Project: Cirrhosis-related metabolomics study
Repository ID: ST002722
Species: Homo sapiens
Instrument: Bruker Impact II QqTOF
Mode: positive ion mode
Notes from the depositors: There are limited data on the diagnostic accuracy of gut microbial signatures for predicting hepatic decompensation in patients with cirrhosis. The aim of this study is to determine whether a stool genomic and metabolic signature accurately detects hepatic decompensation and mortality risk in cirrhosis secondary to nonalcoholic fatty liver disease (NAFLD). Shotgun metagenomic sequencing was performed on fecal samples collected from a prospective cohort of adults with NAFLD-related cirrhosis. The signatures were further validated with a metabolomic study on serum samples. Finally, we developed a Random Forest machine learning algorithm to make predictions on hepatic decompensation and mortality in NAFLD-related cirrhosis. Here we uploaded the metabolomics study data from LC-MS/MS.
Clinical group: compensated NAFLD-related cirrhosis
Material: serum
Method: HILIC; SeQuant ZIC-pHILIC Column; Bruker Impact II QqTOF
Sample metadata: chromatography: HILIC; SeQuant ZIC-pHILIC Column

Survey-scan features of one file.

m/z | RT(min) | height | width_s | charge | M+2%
297.277 | 0.19 | 6.7e2 | 16 | - | -
128.072 | 0.21 | 9.5e2 | 19 | - | -
344.230 | 0.21 | 4.2e2 | 6 | - | -
128.027 | 0.22 | 3.8e2 | 6 | - | -
115.087 | 0.27 | 6.1e2 | 5 | - | -
141.114 | 0.31 | 6.4e2 | 40 | - | -
309.227 | 0.31 | 4.6e2 | 8 | - | -
210.087 | 0.32 | 9.2e2 | 16 | - | -
378.089 | 0.32 | 5.4e2 | 9 | - | -
168.071 | 0.34 | 4.5e2 | 5 | - | -
416.216 | 0.35 | 1.3e3 | 65 | - | -
89.071 | 0.35 | 5.3e2 | 9 | - | -
664.456 | 0.38 | 6.2e2 | 6 | - | -
314.149 | 0.38 | 5.9e2 | 5 | - | -
391.284 | 0.38 | 5.0e2 | 14 | - | -
329.210 | 0.41 | 6.1e2 | 4 | - | -
426.212 | 0.41 | 4.8e2 | 6 | - | -
227.166 | 0.41 | 4.1e2 | 8 | - | -
115.087 | 0.44 | 7.0e2 | 11 | - | -
420.333 | 0.44 | 6.4e2 | 22 | - | -
251.185 | 0.48 | 4.5e2 | 7 | - | -
297.279 | 0.49 | 8.6e2 | 51 | - | -
123.056 | 0.49 | 5.6e2 | 34 | - | -
126.056 | 0.49 | 5.5e2 | 27 | - | -
364.045 | 0.52 | 5.5e2 | 15 | - | -
211.171 | 0.52 | 5.2e2 | 8 | - | -
141.092 | 0.52 | 4.8e2 | 15 | - | -
73.065 | 0.52 | 7.7e2 | 11 | - | -
339.345 | 0.52 | 7.3e2 | 28 | - | -
664.460 | 0.52 | 6.8e2 | 33 | - | -
229.199 | 0.52 | 5.1e2 | 10 | - | -
433.242 | 0.53 | 7.7e2 | 57 | - | -
152.083 | 0.53 | 6.0e2 | 19 | - | -
561.314 | 0.53 | 5.6e2 | 9 | - | -
101.060 | 0.53 | 5.1e2 | 8 | - | -
269.212 | 0.57 | 6.1e2 | 10 | - | -
345.205 | 0.57 | 5.8e2 | 24 | - | -
240.056 | 0.57 | 4.9e2 | 8 | - | -
89.071 | 0.57 | 4.5e2 | 5 | - | -
115.071 | 0.58 | 6.8e2 | 36 | - | -
382.082 | 0.58 | 5.4e2 | 15 | - | -
199.170 | 0.59 | 6.9e2 | 34 | - | -
185.155 | 0.59 | 6.0e2 | 5 | - | -
155.108 | 0.59 | 3.9e2 | 11 | - | -
166.097 | 0.61 | 6.3e2 | 32 | - | -
628.379 | 0.61 | 5.8e2 | 40 | - | -
391.287 | 0.61 | 4.6e2 | 10 | - | -
347.198 | 0.61 | 8.6e2 | 8 | - | -
241.218 | 0.61 | 6.0e2 | 13 | - | -
403.093 | 0.61 | 5.5e2 | 17 | - | -
227.177 | 0.61 | 5.0e2 | 16 | - | -
117.092 | 0.61 | 4.9e2 | 24 | - | -
419.315 | 0.66 | 5.6e2 | 24 | - | -
210.087 | 0.66 | 7.9e2 | 29 | - | -
347.193 | 0.68 | 6.8e2 | 6 | - | -
345.207 | 0.68 | 5.3e2 | 13 | - | -
309.232 | 0.68 | 5.0e2 | 11 | - | -
102.128 | 0.68 | 4.8e2 | 12 | - | -
211.169 | 0.70 | 6.3e2 | 13 | - | -
297.243 | 0.70 | 5.9e2 | 14 | - | -
185.117 | 0.70 | 4.6e2 | 10 | - | -
339.343 | 0.75 | 7.6e2 | 9 | - | -
168.075 | 0.75 | 6.5e2 | 8 | - | -
185.155 | 0.75 | 6.1e2 | 13 | - | -
123.082 | 0.75 | 5.6e2 | 8 | - | -
128.082 | 0.75 | 5.3e2 | 26 | - | -
251.186 | 0.78 | 6.2e2 | 7 | - | -
171.103 | 0.81 | 7.7e2 | 6 | - | -
311.298 | 0.84 | 5.2e2 | 12 | - | -
340.036 | 0.84 | 5.1e2 | 29 | - | -
682.484 | 0.85 | 4.7e2 | 9 | - | -
153.093 | 0.85 | 4.5e2 | 10 | - | -
128.027 | 0.88 | 5.7e2 | 18 | - | -
339.348 | 0.88 | 5.1e2 | 8 | - | -
621.391 | 0.88 | 4.9e2 | 11 | - | -
73.065 | 0.92 | 7.5e2 | 11 | - | -
113.071 | 0.92 | 7.2e2 | 13 | - | -
420.332 | 0.92 | 7.1e2 | 24 | - | -
325.309 | 0.92 | 5.3e2 | 17 | - | -
251.185 | 0.92 | 7.5e2 | 25 | - | -
255.232 | 0.92 | 7.5e2 | 43 | - | -
403.093 | 0.92 | 5.2e2 | 13 | - | -
109.101 | 0.92 | 5.1e2 | 24 | - | -
143.083 | 0.92 | 4.5e2 | 7 | - | -
329.211 | 0.96 | 6.8e2 | 21 | - | -
240.054 | 0.96 | 5.4e2 | 17 | - | -
244.191 | 0.96 | 5.1e2 | 6 | - | -
339.344 | 0.96 | 7.0e2 | 14 | - | -
133.105 | 0.96 | 4.8e2 | 21 | - | -
119.088 | 0.99 | 7.4e2 | 30 | - | -
344.229 | 0.99 | 4.5e2 | 6 | - | -
152.082 | 1.02 | 8.1e2 | 18 | - | -
113.060 | 1.02 | 6.2e2 | 13 | - | -
136.062 | 1.02 | 5.9e2 | 6 | - | -
426.212 | 1.02 | 4.2e2 | 10 | - | -
168.070 | 1.02 | 5.1e2 | 8 | - | -
297.242 | 1.02 | 4.9e2 | 13 | - | -
296.116 | 1.06 | 7.1e2 | 45 | - | -
255.233 | 1.06 | 6.4e2 | 6 | - | -
123.056 | 1.06 | 5.6e2 | 25 | - | -
312.205 | 1.06 | 4.3e2 | 7 | - | -
364.048 | 1.06 | 3.8e2 | 7 | - | -
347.196 | 1.08 | 9.9e2 | 18 | - | -
199.170 | 1.08 | 4.8e2 | 26 | - | -
348.310 | 1.08 | 4.6e2 | 18 | - | -
391.284 | 1.08 | 4.5e2 | 12 | - | -
376.340 | 1.10 | 5.5e2 | 16 | - | -
345.207 | 1.13 | 5.8e2 | 8 | - | -
229.199 | 1.13 | 5.3e2 | 8 | - | -
126.068 | 1.13 | 5.2e2 | 17 | - | -
211.169 | 1.13 | 4.0e2 | 3 | - | -
128.027 | 1.13 | 6.2e2 | 6 | - | -
241.216 | 1.16 | 7.7e2 | 28 | - | -
185.154 | 1.16 | 6.8e2 | 12 | - | -
213.150 | 1.16 | 5.4e2 | 8 | - | -
725.278 | 1.21 | 1.7e3 | 7 | 1 | -
592.376 | 1.21 | 1.2e3 | 10 | - | -
564.347 | 1.21 | 1.2e3 | 7 | - | -
588.360 | 1.21 | 9.5e2 | 9 | - | -
387.940 | 1.22 | 1.4e3 | 8 | - | -
664.454 | 1.22 | 7.7e2 | 13 | - | -
533.354 | 1.26 | 6.4e2 | 10 | - | -
508.323 | 1.26 | 6.1e2 | 10 | - | -
459.271 | 1.26 | 5.9e2 | 10 | - | -
460.293 | 1.27 | 9.3e2 | 7 | - | -
481.299 | 1.27 | 9.1e2 | 7 | - | -
311.293 | 1.27 | 4.1e2 | 15 | - | -
358.241 | 1.30 | 1.3e3 | 12 | 1 | -
463.288 | 1.30 | 7.9e2 | 10 | - | -
119.088 | 1.30 | 4.3e2 | 12 | - | -
316.195 | 1.32 | 1.3e3 | 10 | - | -
109.065 | 1.32 | 7.9e2 | 13 | - | -
151.112 | 1.37 | 1.3e3 | 11 | - | -
168.140 | 1.37 | 7.3e2 | 9 | - | -
73.065 | 1.38 | 6.5e2 | 21 | - | -
271.206 | 1.41 | 1.8e3 | 15 | - | -
756.381 | 1.41 | 1.1e3 | 12 | - | -
288.232 | 1.42 | 1.8e3 | 12 | - | -
635.302 | 1.42 | 1.2e3 | 9 | - | -
290.248 | 1.42 | 7.3e2 | 9 | - | -
113.060 | 1.44 | 6.0e2 | 11 | - | -
102.127 | 1.44 | 5.6e2 | 6 | - | -
101.060 | 1.44 | 4.0e2 | 8 | - | -
637.247 | 1.45 | 1.6e3 | 9 | 1 | -
249.093 | 1.45 | 1.3e3 | 8 | - | -
619.270 | 1.45 | 4.4e2 | 7 | - | -
250.038 | 1.46 | 1.2e3 | 9 | - | -
388.218 | 1.46 | 6.6e2 | 12 | - | -
410.268 | 1.49 | 1.7e3 | 14 | - | -
267.064 | 1.49 | 9.5e2 | 10 | - | -
268.014 | 1.49 | 8.5e2 | 10 | - | -
388.251 | 1.49 | 8.0e2 | 13 | - | -
528.338 | 1.49 | 6.5e2 | 9 | - | -
232.064 | 1.49 | 1.3e3 | 10 | - | -
638.193 | 1.49 | 5.5e2 | 6 | - | -
780.530 | 1.52 | 1.8e3 | 9 | 1 | -
137.061 | 1.52 | 1.8e3 | 5 | - | -
210.087 | 1.52 | 4.0e2 | 8 | - | -
411.270 | 1.54 | 7.1e2 | 8 | - | -
90.055 | 1.57 | 6.1e2 | 14 | - | -
119.089 | 1.62 | 4.0e2 | 16 | - | -
152.072 | 1.66 | 5.4e2 | 13 | - | -
117.091 | 1.66 | 5.1e2 | 16 | - | -
616.132 | 1.67 | 1.4e3 | 9 | - | -
649.155 | 1.67 | 1.1e3 | 9 | - | -
142.088 | 1.72 | 6.3e2 | 12 | - | -
163.133 | 1.77 | 4.9e2 | 19 | - | -
722.508 | 1.82 | 2.1e3 | 12 | - | -
598.088 | 1.97 | 2.4e3 | 15 | - | -
931.640 | 2.02 | 2.5e3 | 18 | - | -
608.423 | 2.02 | 2.4e3 | 21 | - | -
655.791 | 2.02 | 2.3e3 | 15 | - | -
489.306 | 2.02 | 2.2e3 | 12 | - | -
853.592 | 2.07 | 2.4e3 | 15 | - | -
719.167 | 2.07 | 2.3e3 | 21 | - | -
443.308 | 2.07 | 2.2e3 | 24 | - | -
748.025 | 2.07 | 2.2e3 | 51 | - | -
714.829 | 2.12 | 2.5e3 | 15 | 3 | -
598.419 | 2.12 | 2.4e3 | 15 | - | -
798.550 | 2.12 | 2.4e3 | 27 | 2 | -
807.223 | 2.12 | 2.4e3 | 18 | - | -
868.595 | 2.12 | 2.3e3 | 27 | - | -
509.352 | 2.12 | 2.2e3 | 18 | - | -
758.192 | 2.12 | 2.2e3 | 18 | 3 | -
797.549 | 2.17 | 2.4e3 | 30 | - | -
491.284 | 2.21 | 2.4e3 | 12 | - | -
725.163 | 2.21 | 2.3e3 | 18 | 3 | -
705.815 | 2.21 | 2.3e3 | 12 | - | -
821.898 | 2.21 | 2.0e3 | 15 | - | -
490.322 | 2.27 | 2.0e3 | 21 | - | -
672.466 | 2.31 | 2.1e3 | 36 | - | -
730.259 | 2.31 | 1.8e3 | 30 | - | -
737.764 | 2.31 | 1.7e3 | 33 | - | -
708.738 | 2.31 | 1.5e3 | 30 | - | -
653.954 | 2.36 | 2.4e3 | 22 | - | -
592.392 | 2.36 | 2.1e3 | 12 | - | -
741.267 | 2.36 | 2.0e3 | 36 | - | -
200.165 | 2.36 | 1.6e3 | 19 | - | -
760.526 | 2.36 | 1.5e3 | 57 | - | -
774.532 | 2.42 | 2.2e3 | 45 | - | -
